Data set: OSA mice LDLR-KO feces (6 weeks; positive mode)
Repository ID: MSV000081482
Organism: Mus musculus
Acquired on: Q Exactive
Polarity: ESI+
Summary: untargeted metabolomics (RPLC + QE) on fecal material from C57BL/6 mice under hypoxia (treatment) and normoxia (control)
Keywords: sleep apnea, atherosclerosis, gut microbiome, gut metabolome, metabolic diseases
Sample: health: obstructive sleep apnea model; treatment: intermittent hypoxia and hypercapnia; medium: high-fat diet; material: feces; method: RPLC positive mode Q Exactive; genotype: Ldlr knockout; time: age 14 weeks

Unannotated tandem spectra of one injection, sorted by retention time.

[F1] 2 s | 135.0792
84.0318 13
93.0447 100
94.0525 80
95.0557 5
95.0604 4
135.0793 65

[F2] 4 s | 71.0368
55.0547 20
56.9652 100
57.0577 5
58.5050 4
60.9581 5
67.5101 23

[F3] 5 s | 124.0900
55.9348 9
56.9652 7
84.9597 100
102.9702 23
120.9809 11
124.0883 9

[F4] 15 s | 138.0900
70.9420 8
74.0966 14
80.9451 13
111.9683 26
114.9711 12
115.9705 13
116.9675 100
128.9508 6
129.9791 14
138.0932 11

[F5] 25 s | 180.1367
72.0810 3
91.0541 5
119.0492 20
123.0441 34
136.0758 100
147.0441 20
165.0546 46

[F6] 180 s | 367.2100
86.0965 57
251.1794 68
269.1897 61
285.1846 54
297.1844 64
303.1945 57
315.1948 60
331.1894 54
350.1419 51
367.2097 100

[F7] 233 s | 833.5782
247.1690 9
353.2472 39
354.2508 14
355.2630 43
371.2575 41
372.2603 12
373.2736 100
374.2774 21
389.2682 27
427.2454 58

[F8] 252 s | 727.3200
190.0853 5
202.0842 26
313.1563 15
321.1570 19
325.1570 16
365.1467 100
366.1504 21
490.2394 13
613.2993 47
614.3014 18

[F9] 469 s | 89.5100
55.9348 4
57.9352 9
71.9404 4
72.9373 42
74.9977 8
77.9988 11
84.9457 4
86.0064 3
87.0040 100
88.0041 74

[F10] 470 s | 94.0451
62.0241 4
71.0294 100
72.0281 14
80.0345 23
81.0332 3
91.0008 6
